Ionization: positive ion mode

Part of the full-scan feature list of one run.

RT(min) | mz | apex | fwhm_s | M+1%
15.31 | 555.158 | 2.5e1 | 12 | -
15.31 | 610.264 | 2.5e1 | 4 | -
15.32 | 144.982 | 4.9e1 | 33 | -
15.32 | 391.284 | 4.1e1 | 5 | -
15.32 | 611.271 | 4.0e1 | 4 | -
15.32 | 188.957 | 3.6e1 | 12 | -
15.33 | 607.272 | 4.2e1 | 5 | -
15.33 | 263.240 | 4.1e1 | 8 | -
15.33 | 642.261 | 2.6e1 | 4 | -
15.34 | 770.537 | 3.8e1 | 4 | -
15.34 | 808.463 | 3.0e1 | 7 | -
15.35 | 472.244 | 8.4e1 | 4 | -
15.35 | 590.472 | 5.7e1 | 5 | -
15.35 | 184.984 | 4.8e1 | 21 | -
15.35 | 752.492 | 3.8e1 | 5 | -
15.35 | 738.493 | 3.2e1 | 8 | -
15.35 | 403.145 | 2.9e1 | 12 | -
15.35 | 480.299 | 2.5e1 | 3 | -
15.36 | 705.411 | 5.0e1 | 5 | -
15.36 | 701.446 | 3.2e1 | 4 | -
15.36 | 684.216 | 2.4e1 | 5 | -
15.37 | 584.443 | 4.1e1 | 15 | -
15.37 | 791.493 | 2.5e1 | 9 | -
15.37 | 489.340 | 2.4e1 | 4 | -
15.38 | 583.429 | 8.3e1 | 11 | -
15.38 | 269.175 | 3.3e1 | 5 | -
15.38 | 927.238 | 2.4e1 | 11 | 83
15.39 | 391.280 | 4.9e1 | 10 | -
15.39 | 781.492 | 3.8e1 | 6 | -
15.40 | 472.248 | 7.2e1 | 4 | -
15.40 | 714.464 | 3.5e1 | 6 | -
15.40 | 139.988 | 3.3e1 | 11 | -
15.41 | 961.586 | 3.7e1 | 23 | -
15.41 | 701.435 | 3.6e1 | 6 | -
15.41 | 672.410 | 3.4e1 | 10 | -
15.41 | 719.409 | 3.3e1 | 3 | -
15.41 | 284.909 | 2.6e1 | 4 | -
15.41 | 716.197 | 2.5e1 | 16 | -
15.42 | 801.458 | 5.6e1 | 6 | -
15.42 | 741.473 | 4.8e1 | 5 | -
15.42 | 631.382 | 3.6e1 | 5 | -
15.42 | 740.509 | 4.4e1 | 11 | -
15.42 | 584.432 | 4.1e1 | 6 | -
15.42 | 445.311 | 2.4e1 | 4 | -
15.43 | 244.186 | 8.4e1 | 7 | -
15.43 | 715.196 | 3.9e1 | 4 | -
15.43 | 193.157 | 2.9e1 | 5 | -
15.43 | 585.445 | 2.7e1 | 5 | -
15.44 | 245.876 | 4.1e1 | 4 | -
15.44 | 190.957 | 3.1e1 | 22 | -
15.45 | 740.500 | 4.6e1 | 6 | -
15.45 | 756.549 | 4.1e1 | 18 | -
15.45 | 146.981 | 2.7e1 | 20 | -
15.46 | 697.405 | 2.7e1 | 6 | -
15.47 | 752.488 | 3.7e1 | 10 | -
15.47 | 494.322 | 2.8e1 | 5 | -
15.47 | 101.965 | 2.7e1 | 12 | -
15.48 | 229.138 | 4.4e1 | 11 | -
15.48 | 240.266 | 2.7e1 | 4 | -
15.49 | 472.246 | 6.7e1 | 6 | -
15.49 | 715.201 | 3.6e1 | 4 | -
15.49 | 623.275 | 2.9e1 | 8 | -
15.50 | 572.454 | 2.6e1 | 4 | -
15.51 | 171.146 | 2.8e1 | 7 | -
15.52 | 716.511 | 4.5e1 | 12 | -
15.52 | 590.479 | 3.3e1 | 5 | -
15.52 | 754.527 | 2.4e1 | 4 | -
15.53 | 817.494 | 5.2e1 | 3 | -
15.53 | 590.473 | 3.9e1 | 11 | -
15.53 | 818.525 | 3.2e1 | 5 | -
15.54 | 672.418 | 3.2e1 | 8 | -
15.54 | 494.329 | 3.0e1 | 5 | -
15.55 | 649.404 | 6.8e1 | 5 | -
15.55 | 760.479 | 4.4e1 | 7 | -
15.55 | 732.437 | 3.6e1 | 3 | -
15.55 | 697.416 | 3.3e1 | 6 | -
15.55 | 701.419 | 3.3e1 | 5 | -
15.55 | 667.411 | 2.6e1 | 6 | -
15.56 | 601.417 | 7.1e1 | 9 | -
15.56 | 333.199 | 3.0e1 | 5 | -
15.56 | 736.484 | 2.9e1 | 8 | -
15.56 | 748.442 | 2.8e1 | 8 | -
15.56 | 791.485 | 2.6e1 | 15 | 66
15.56 | 593.262 | 2.4e1 | 4 | -
15.57 | 383.254 | 1.1e2 | 6 | -
15.57 | 435.282 | 6.9e1 | 7 | -
15.57 | 665.397 | 6.1e1 | 6 | -
15.57 | 738.497 | 3.5e1 | 4 | -
15.57 | 715.190 | 3.2e1 | 5 | -
15.57 | 689.428 | 3.1e1 | 4 | -
15.57 | 139.986 | 2.5e1 | 7 | -
15.58 | 599.408 | 1.0e2 | 7 | -
15.58 | 181.120 | 9.9e1 | 7 | -
15.58 | 631.391 | 4.4e1 | 11 | -
15.58 | 354.329 | 3.3e1 | 8 | -
15.58 | 188.955 | 2.6e1 | 7 | -
15.58 | 647.408 | 2.6e1 | 5 | -
15.58 | 760.497 | 5.6e1 | 7 | -
15.58 | 381.238 | 5.3e1 | 6 | -
15.58 | 316.196 | 5.3e1 | 6 | -
15.58 | 467.274 | 5.2e1 | 6 | -
15.58 | 343.221 | 4.0e1 | 5 | -
15.58 | 221.152 | 3.6e1 | 6 | -
15.58 | 315.190 | 3.4e1 | 6 | -
15.58 | 102.073 | 3.3e1 | 15 | -
15.58 | 452.279 | 2.9e1 | 6 | -
15.59 | 822.601 | 8.3e1 | 8 | -
15.59 | 571.440 | 5.7e1 | 8 | -
15.59 | 622.276 | 4.6e1 | 2 | -
15.59 | 964.607 | 3.3e1 | 6 | -
15.59 | 450.268 | 3.3e1 | 6 | -
15.59 | 666.403 | 2.4e1 | 6 | -
15.59 | 519.379 | 2.4e1 | 7 | -
15.60 | 769.539 | 6.3e1 | 5 | -
15.60 | 417.224 | 5.1e1 | 7 | -
15.60 | 715.460 | 4.8e1 | 3 | -
15.60 | 170.094 | 3.3e1 | 16 | -
15.60 | 635.421 | 3.1e1 | 3 | -
15.60 | 602.423 | 2.7e1 | 5 | -
15.60 | 583.422 | 2.5e1 | 5 | -
15.60 | 434.278 | 2.5e1 | 5 | -
15.61 | 778.527 | 7.5e1 | 3 | -
15.61 | 384.329 | 5.8e1 | 6 | -
15.61 | 583.412 | 3.0e1 | 6 | -
15.61 | 182.186 | 2.8e1 | 3 | -
15.61 | 750.437 | 2.4e1 | 5 | -
15.61 | 730.539 | 2.4e1 | 2 | -
15.62 | 722.458 | 4.9e1 | 11 | -
15.62 | 720.434 | 4.8e1 | 6 | -
15.62 | 777.431 | 2.9e1 | 12 | -
15.63 | 365.313 | 8.2e1 | 7 | -
15.63 | 597.485 | 7.5e1 | 14 | -
15.63 | 789.467 | 6.5e1 | 7 | -
15.63 | 688.450 | 5.2e1 | 8 | -
15.63 | 335.254 | 4.9e1 | 10 | -
15.63 | 765.434 | 4.8e1 | 8 | -
15.63 | 686.437 | 4.1e1 | 4 | -
15.63 | 803.518 | 3.7e1 | 6 | -
15.63 | 366.314 | 3.4e1 | 5 | -
15.63 | 401.285 | 2.7e1 | 6 | -
15.63 | 418.221 | 2.5e1 | 8 | -
15.64 | 767.458 | 6.8e1 | 8 | -
15.64 | 531.396 | 6.3e1 | 7 | -
15.64 | 963.588 | 6.0e1 | 17 | -
15.64 | 883.449 | 5.4e1 | 8 | -
15.64 | 598.480 | 4.4e1 | 6 | -
15.64 | 338.339 | 4.0e1 | 11 | -
15.64 | 270.277 | 2.8e1 | 15 | -
15.64 | 371.306 | 2.6e1 | 10 | -
15.64 | 725.406 | 8.6e1 | 10 | -
15.64 | 106.907 | 7.6e1 | 38 | -
15.64 | 694.409 | 5.9e1 | 5 | -
15.64 | 674.425 | 5.1e1 | 5 | -
15.64 | 823.605 | 4.6e1 | 7 | -
15.64 | 665.369 | 3.7e1 | 3 | -
15.64 | 740.503 | 3.6e1 | 6 | -
15.64 | 697.435 | 3.5e1 | 5 | -
15.64 | 735.434 | 2.9e1 | 9 | -
15.64 | 505.172 | 2.5e1 | 4 | -
15.64 | 879.462 | 2.4e1 | 3 | -
15.65 | 774.487 | 1.0e2 | 7 | -
15.65 | 726.451 | 9.6e1 | 11 | -
15.65 | 802.527 | 8.0e1 | 12 | -
15.65 | 720.448 | 5.4e1 | 11 | 54
15.65 | 489.351 | 4.8e1 | 4 | 33
15.65 | 759.536 | 4.6e1 | 6 | -
15.65 | 749.423 | 3.8e1 | 8 | -
15.65 | 755.430 | 3.8e1 | 3 | -
15.65 | 491.368 | 3.7e1 | 8 | -
15.65 | 417.728 | 3.3e1 | 11 | -
15.65 | 766.445 | 3.2e1 | 8 | -
15.65 | 409.370 | 2.7e1 | 8 | -
15.65 | 886.452 | 2.6e1 | 4 | -
15.66 | 691.402 | 8.5e1 | 11 | 55
15.66 | 817.507 | 8.0e1 | 5 | 48
15.66 | 807.490 | 6.3e1 | 7 | -
15.66 | 715.201 | 3.5e1 | 15 | -
15.67 | 747.422 | 5.6e1 | 7 | -
15.67 | 807.479 | 5.2e1 | 11 | -
15.67 | 529.384 | 4.9e1 | 11 | 44
15.67 | 884.464 | 3.4e1 | 8 | -
15.67 | 750.451 | 3.1e1 | 5 | -
15.68 | 728.460 | 9.0e1 | 7 | -
15.68 | 762.491 | 5.1e1 | 8 | -
15.68 | 102.078 | 4.7e1 | 4 | -
15.68 | 229.140 | 4.7e1 | 20 | -
15.68 | 622.254 | 3.0e1 | 3 | -
15.69 | 693.411 | 8.5e1 | 13 | -
15.69 | 184.985 | 4.2e1 | 7 | -
15.69 | 885.450 | 3.7e1 | 3 | -
15.69 | 145.953 | 2.3e1 | 7 | -
15.69 | 668.280 | 8.5e1 | 6 | -
15.69 | 723.456 | 5.3e1 | 8 | -
15.69 | 607.291 | 3.3e1 | 6 | -
15.69 | 779.545 | 3.3e1 | 5 | -
15.69 | 572.436 | 2.7e1 | 5 | -
15.69 | 750.436 | 2.6e1 | 5 | -
15.69 | 959.625 | 2.4e1 | 6 | -
15.70 | 674.436 | 6.2e1 | 21 | 62
15.70 | 736.467 | 4.4e1 | 6 | -
15.70 | 961.585 | 3.4e1 | 5 | -
15.70 | 489.342 | 3.4e1 | 4 | -
15.71 | 778.524 | 5.4e1 | 6 | -
15.71 | 715.458 | 3.7e1 | 7 | -
15.71 | 381.238 | 3.0e1 | 6 | -
15.72 | 317.203 | 2.5e1 | 7 | -
15.73 | 714.470 | 7.0e1 | 18 | -
15.73 | 784.569 | 3.9e1 | 16 | -
15.73 | 631.390 | 2.8e1 | 6 | -
15.73 | 619.444 | 2.8e1 | 6 | -
15.73 | 639.278 | 2.7e1 | 5 | -
15.73 | 338.344 | 2.4e1 | 4 | -
15.74 | 600.412 | 4.1e1 | 7 | -
15.75 | 977.560 | 3.1e1 | 4 | -
15.75 | 970.597 | 2.7e1 | 4 | -
15.76 | 637.615 | 3.4e1 | 4 | -
15.76 | 432.257 | 2.8e1 | 7 | -
15.77 | 786.487 | 6.0e1 | 8 | -
15.77 | 578.266 | 5.5e1 | 6 | -
15.77 | 261.218 | 3.0e1 | 5 | -
15.78 | 262.252 | 3.5e1 | 3 | -
15.78 | 607.285 | 3.3e1 | 7 | -
15.78 | 445.314 | 2.9e1 | 8 | -
15.78 | 719.420 | 2.8e1 | 5 | -
15.79 | 780.517 | 6.8e1 | 7 | -
15.79 | 740.517 | 5.2e1 | 9 | -
15.79 | 105.954 | 2.5e1 | 33 | -
15.80 | 146.979 | 3.4e1 | 27 | -
15.80 | 777.427 | 3.2e1 | 6 | -
15.80 | 787.477 | 3.0e1 | 7 | -
15.80 | 338.339 | 2.7e1 | 12 | -
15.80 | 675.416 | 2.6e1 | 5 | -
15.81 | 391.277 | 6.4e1 | 17 | -
15.81 | 763.467 | 3.8e1 | 3 | -
15.81 | 634.413 | 2.6e1 | 8 | -
15.82 | 184.984 | 3.3e1 | 10 | -
15.82 | 927.242 | 2.5e1 | 9 | -
15.82 | 245.873 | 2.3e1 | 5 | -
15.83 | 756.535 | 4.6e1 | 9 | -
15.83 | 243.882 | 4.3e1 | 3 | -
15.84 | 715.190 | 3.8e1 | 18 | -
15.85 | 317.205 | 5.4e1 | 3 | -
15.85 | 781.521 | 4.3e1 | 4 | -
15.86 | 617.414 | 7.3e1 | 3 | 52
15.86 | 813.511 | 7.0e1 | 7 | 49
15.86 | 600.413 | 5.8e1 | 3 | -
15.86 | 383.255 | 5.4e1 | 3 | -
15.86 | 634.403 | 3.6e1 | 4 | -
15.86 | 381.238 | 2.8e1 | 7 | -
15.86 | 765.470 | 2.5e1 | 9 | -
15.86 | 601.420 | 6.6e1 | 4 | -
15.86 | 813.499 | 5.8e1 | 8 | 68
15.86 | 763.477 | 5.4e1 | 6 | -
15.86 | 599.413 | 5.4e1 | 4 | -
15.86 | 229.139 | 5.0e1 | 23 | -
15.86 | 615.402 | 4.5e1 | 6 | -
15.86 | 958.634 | 4.3e1 | 13 | 62
15.86 | 961.575 | 3.7e1 | 4 | -
15.86 | 435.286 | 3.6e1 | 5 | -
15.86 | 363.251 | 3.4e1 | 6 | -
15.86 | 315.187 | 2.9e1 | 6 | -
15.86 | 759.430 | 2.8e1 | 6 | -
15.86 | 661.398 | 2.5e1 | 5 | -
15.86 | 171.148 | 2.5e1 | 7 | -
15.87 | 742.538 | 7.0e1 | 8 | -
15.87 | 963.601 | 6.3e1 | 16 | 55
15.87 | 563.461 | 4.4e1 | 5 | -
15.87 | 583.415 | 4.4e1 | 5 | -
15.87 | 911.512 | 4.0e1 | 4 | -
15.87 | 649.415 | 3.8e1 | 7 | -
15.87 | 787.468 | 3.4e1 | 5 | -
15.87 | 784.569 | 3.0e1 | 5 | -
15.87 | 382.235 | 2.8e1 | 5 | -
15.87 | 101.010 | 2.5e1 | 5 | -
15.88 | 773.507 | 3.8e1 | 5 | -
15.89 | 739.535 | 8.4e1 | 8 | -
15.89 | 550.623 | 3.8e1 | 4 | -
15.89 | 283.261 | 3.7e1 | 5 | -
15.89 | 618.430 | 3.3e1 | 4 | -
15.89 | 613.455 | 2.8e1 | 6 | -
15.89 | 723.432 | 2.6e1 | 5 | -
15.90 | 740.528 | 5.9e1 | 6 | -
15.90 | 243.885 | 4.1e1 | 2 | -
15.90 | 190.957 | 3.6e1 | 10 | -
15.91 | 639.278 | 3.9e1 | 6 | -
15.91 | 961.599 | 3.3e1 | 4 | -
15.91 | 102.090 | 2.7e1 | 5 | -
15.91 | 811.491 | 2.5e1 | 6 | -
15.92 | 573.482 | 7.3e1 | 3 | -
15.92 | 391.283 | 4.3e1 | 3 | -
15.92 | 714.458 | 3.7e1 | 5 | -
15.92 | 832.474 | 2.9e1 | 7 | -
15.93 | 754.524 | 7.2e1 | 19 | -
15.94 | 637.263 | 6.7e1 | 6 | 53
15.94 | 906.551 | 5.7e1 | 2 | -
15.94 | 669.261 | 3.2e1 | 7 | -
15.94 | 907.567 | 3.1e1 | 3 | -
15.94 | 170.094 | 3.0e1 | 20 | -
15.94 | 382.245 | 2.5e1 | 4 | -
15.95 | 866.526 | 6.2e1 | 5 | -
15.95 | 182.961 | 3.1e1 | 7 | -
15.95 | 619.422 | 3.0e1 | 6 | -
15.95 | 786.482 | 2.8e1 | 4 | -
15.96 | 451.283 | 5.4e1 | 4 | -
15.96 | 391.275 | 5.3e1 | 3 | -
15.96 | 315.190 | 4.0e1 | 7 | -
15.96 | 399.249 | 3.9e1 | 5 | 42
15.96 | 171.145 | 2.3e1 | 6 | -
15.97 | 383.253 | 9.6e1 | 3 | 33
15.97 | 435.282 | 8.0e1 | 5 | -
15.97 | 935.625 | 4.3e1 | 9 | -
15.97 | 486.249 | 4.2e1 | 5 | -
15.97 | 184.987 | 2.3e1 | 4 | -
15.97 | 633.414 | 1.0e2 | 5 | 56
15.97 | 911.529 | 9.6e1 | 13 | -
15.97 | 599.408 | 9.0e1 | 5 | -
15.97 | 649.403 | 7.7e1 | 6 | -
15.97 | 616.412 | 7.5e1 | 3 | -
15.97 | 451.277 | 7.4e1 | 4 | -
15.97 | 381.236 | 5.5e1 | 5 | -
15.97 | 352.315 | 5.3e1 | 7 | -
15.97 | 666.398 | 3.6e1 | 3 | -
15.97 | 452.291 | 3.3e1 | 4 | -
15.98 | 316.198 | 7.4e1 | 5 | -
15.98 | 940.586 | 5.9e1 | 13 | -
15.98 | 343.222 | 3.9e1 | 5 | -
15.98 | 662.424 | 3.8e1 | 4 | -
15.98 | 677.376 | 3.8e1 | 4 | 54
15.98 | 960.641 | 3.7e1 | 5 | -
15.98 | 437.312 | 3.4e1 | 7 | -
15.98 | 384.364 | 3.3e1 | 5 | -
15.98 | 625.282 | 2.8e1 | 7 | -
15.99 | 531.395 | 4.9e1 | 7 | -
16.00 | 871.498 | 7.2e1 | 13 | -
16.00 | 955.568 | 6.6e1 | 7 | -
16.00 | 831.471 | 6.1e1 | 13 | -
16.00 | 367.279 | 4.9e1 | 5 | -
16.00 | 860.509 | 4.3e1 | 7 | -
16.00 | 946.600 | 3.2e1 | 6 | -
16.00 | 832.460 | 3.0e1 | 5 | -
16.00 | 697.426 | 2.7e1 | 6 | -
16.00 | 751.280 | 2.4e1 | 4 | -
16.01 | 574.487 | 5.0e1 | 11 | -
16.01 | 486.257 | 5.0e1 | 3 | 39
16.01 | 547.427 | 4.5e1 | 8 | 43
16.01 | 621.256 | 4.4e1 | 4 | -
16.01 | 507.398 | 4.3e1 | 11 | -
16.01 | 905.496 | 3.8e1 | 10 | -
16.01 | 867.538 | 2.6e1 | 4 | -
16.01 | 115.964 | 2.4e1 | 6 | -
16.01 | 719.440 | 2.4e1 | 5 | -
16.02 | 106.906 | 8.7e1 | 27 | -
16.02 | 313.269 | 8.5e1 | 12 | -
16.02 | 335.256 | 7.2e1 | 10 | 35
16.02 | 906.564 | 6.6e1 | 8 | -
16.02 | 866.519 | 6.1e1 | 7 | -
16.02 | 391.280 | 5.4e1 | 7 | -
16.02 | 958.653 | 2.8e1 | 5 | -
16.02 | 282.278 | 2.8e1 | 7 | -
16.02 | 138.976 | 2.3e1 | 5 | -
16.02 | 756.543 | 8.9e1 | 23 | -
16.02 | 826.517 | 4.6e1 | 9 | -
16.03 | 865.469 | 5.4e1 | 14 | -
16.03 | 426.385 | 4.7e1 | 6 | -
16.03 | 860.519 | 3.6e1 | 6 | -
16.03 | 143.959 | 3.3e1 | 21 | -
16.03 | 945.521 | 2.5e1 | 5 | -
16.03 | 881.449 | 2.4e1 | 5 | -
16.05 | 940.600 | 6.0e1 | 5 | -
16.05 | 384.360 | 3.3e1 | 6 | -
16.05 | 872.498 | 2.7e1 | 4 | 70
16.06 | 757.553 | 4.9e1 | 15 | -
16.06 | 955.549 | 4.0e1 | 5 | -
16.07 | 621.267 | 4.2e1 | 8 | -
16.07 | 583.418 | 2.9e1 | 4 | -
16.07 | 690.455 | 2.8e1 | 14 | -
16.07 | 960.653 | 2.5e1 | 5 | -
16.07 | 486.249 | 2.3e1 | 4 | -
16.08 | 467.365 | 2.9e1 | 5 | -
16.08 | 618.427 | 2.9e1 | 3 | -
16.08 | 471.243 | 3.6e1 | 13 | -
16.08 | 401.281 | 3.4e1 | 19 | -
16.09 | 650.429 | 3.8e1 | 11 | -
16.09 | 435.291 | 3.7e1 | 6 | -
16.09 | 399.246 | 2.6e1 | 4 | -
16.09 | 182.958 | 2.5e1 | 3 | -
16.10 | 615.406 | 4.7e1 | 4 | -
16.10 | 315.188 | 4.1e1 | 7 | -
16.10 | 289.175 | 2.7e1 | 2 | -
16.12 | 754.517 | 4.3e1 | 6 | -
16.12 | 674.429 | 3.9e1 | 4 | -
16.12 | 618.415 | 3.8e1 | 4 | -
16.12 | 190.958 | 3.7e1 | 17 | -
16.13 | 409.378 | 9.9e1 | 14 | -
16.13 | 102.075 | 6.7e1 | 10 | -
16.13 | 184.984 | 2.4e1 | 13 | -
16.13 | 758.556 | 2.5e1 | 9 | -
16.13 | 273.163 | 2.4e1 | 4 | -
16.14 | 410.380 | 5.2e1 | 11 | -
16.14 | 620.259 | 3.2e1 | 5 | -
